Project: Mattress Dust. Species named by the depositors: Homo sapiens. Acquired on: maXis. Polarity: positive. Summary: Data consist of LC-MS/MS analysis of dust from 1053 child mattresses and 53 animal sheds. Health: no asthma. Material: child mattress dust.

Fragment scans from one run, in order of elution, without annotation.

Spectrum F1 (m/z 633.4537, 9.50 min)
质荷比,相对强度
631.452,1
633.455,100

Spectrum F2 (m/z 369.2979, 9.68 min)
质荷比,相对强度
106.086,16
275.079,5
311.292,25
354.337,12
369.298,100

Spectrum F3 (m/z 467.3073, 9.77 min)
质荷比,相对强度
133.086,11
144.076,9
377.215,10
467.305,100

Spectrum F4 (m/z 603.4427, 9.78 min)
质荷比,相对强度
603.443,100

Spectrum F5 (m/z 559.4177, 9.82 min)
质荷比,相对强度
309.277,4
559.419,100

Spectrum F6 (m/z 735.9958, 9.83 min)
质荷比,相对强度
133.086,100
144.077,56
177.111,97
178.114,27
210.114,34
221.141,42
377.215,29

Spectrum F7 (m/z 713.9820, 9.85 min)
质荷比,相对强度
133.087,100
144.077,78
166.088,70
177.112,81
188.103,63
265.168,26
289.163,28
322.236,29
333.190,34
377.219,43
399.266,28
419.218,23
421.239,31
427.307,23

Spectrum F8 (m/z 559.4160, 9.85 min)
质荷比,相对强度
559.416,100

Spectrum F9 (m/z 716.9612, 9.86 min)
质荷比,相对强度
133.087,8
144.078,8
166.092,5
177.112,7
333.187,7
377.210,5
421.238,6
716.962,100

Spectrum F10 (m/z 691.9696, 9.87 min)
质荷比,相对强度
133.085,100
144.077,44
166.090,58
177.109,69
188.105,57
221.136,59
232.130,24
278.213,24
289.164,33
333.184,22
334.192,25
377.209,21
421.240,29
441.323,28

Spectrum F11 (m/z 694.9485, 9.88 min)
质荷比,相对强度
133.086,8
144.078,12
166.089,7
177.112,9
188.097,3
210.116,3
221.132,5
289.158,4
333.187,4
457.315,5
691.494,33
692.498,37
694.946,100

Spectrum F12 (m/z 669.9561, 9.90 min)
质荷比,相对强度
117.091,20
133.085,100
144.076,50
166.088,59
177.111,50
188.102,32
210.118,25
221.137,47
265.164,20
313.310,17
333.190,30
377.218,63
441.320,23
463.248,19

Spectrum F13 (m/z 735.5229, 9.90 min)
质荷比,相对强度
735.521,100

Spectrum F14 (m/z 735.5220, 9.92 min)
质荷比,相对强度
735.400,2
735.522,100

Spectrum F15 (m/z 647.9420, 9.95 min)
质荷比,相对强度
124.080,29
133.087,98
144.077,44
166.090,40
177.110,100
188.103,29
221.139,37
225.256,49
333.181,44
377.217,43
413.282,26
421.243,26
471.316,40

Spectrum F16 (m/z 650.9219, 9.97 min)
质荷比,相对强度
647.469,100
648.472,86
650.920,26

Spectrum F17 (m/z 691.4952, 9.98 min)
质荷比,相对强度
691.495,100

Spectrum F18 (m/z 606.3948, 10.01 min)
质荷比,相对强度
603.444,100
604.448,82
606.394,24

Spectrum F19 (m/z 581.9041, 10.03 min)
质荷比,相对强度
117.090,15
133.086,98
144.076,42
166.087,21
177.112,60
188.098,13
221.135,20
283.263,100
284.266,29
333.185,14
377.208,27
419.230,13
421.243,13

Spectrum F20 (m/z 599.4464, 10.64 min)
质荷比,相对强度
597.376,4
599.448,100

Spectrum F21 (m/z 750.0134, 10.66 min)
质荷比,相对强度
133.086,43
144.076,39
166.090,42
177.113,100
188.103,44
210.112,27
221.139,41
232.127,35
377.221,28
421.245,31

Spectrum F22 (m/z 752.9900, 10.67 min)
质荷比,相对强度
133.087,7
144.078,12
177.112,10
210.115,6
232.131,8
254.137,5
289.169,7
334.202,5
377.208,6
752.990,100

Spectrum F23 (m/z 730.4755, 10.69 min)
质荷比,相对强度
133.085,6
144.076,9
166.094,2
177.110,7
188.099,2
232.133,2
377.219,3
421.238,2
471.322,3
513.359,3
527.383,3
730.474,100

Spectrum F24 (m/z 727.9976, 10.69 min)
质荷比,相对强度
124.082,16
133.086,100
144.078,41
166.088,65
177.112,58
219.124,15
221.136,26
232.133,24
333.189,27
358.275,19
377.207,33
499.362,19
513.391,18
701.393,20

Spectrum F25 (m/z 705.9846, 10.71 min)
质荷比,相对强度
117.089,16
133.086,100
144.076,75
166.088,46
177.110,70
188.102,32
210.113,38
221.138,29
309.193,16
333.190,25
377.213,29
391.195,17
421.238,24
557.412,16

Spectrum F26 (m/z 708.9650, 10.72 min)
质荷比,相对强度
133.088,5
144.077,5
166.088,9
177.113,9
188.100,4
210.112,3
243.122,2
254.143,2
333.186,4
377.219,4
421.241,2
708.965,100

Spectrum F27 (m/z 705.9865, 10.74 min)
质荷比,相对强度
102.065,17
133.087,80
144.076,53
166.089,94
177.111,100
188.104,26
210.116,49
221.138,32
375.199,33
377.215,32
465.268,29
499.363,20
569.317,17
701.391,28

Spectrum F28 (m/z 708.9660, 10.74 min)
质荷比,相对强度
133.087,8
144.076,4
166.090,7
177.111,5
210.117,4
708.966,100

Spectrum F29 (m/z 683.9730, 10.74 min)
质荷比,相对强度
133.087,63
144.076,100
166.090,66
177.112,97
199.122,18
210.117,51
221.141,30
265.167,18
377.215,43
385.372,19
422.244,18
499.360,30

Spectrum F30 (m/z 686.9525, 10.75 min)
质荷比,相对强度
122.061,3
133.086,7
144.079,7
166.090,5
177.111,9
221.139,4
232.133,3
289.160,3
314.242,3
377.215,3
378.225,3
419.217,5
421.245,3
686.951,100
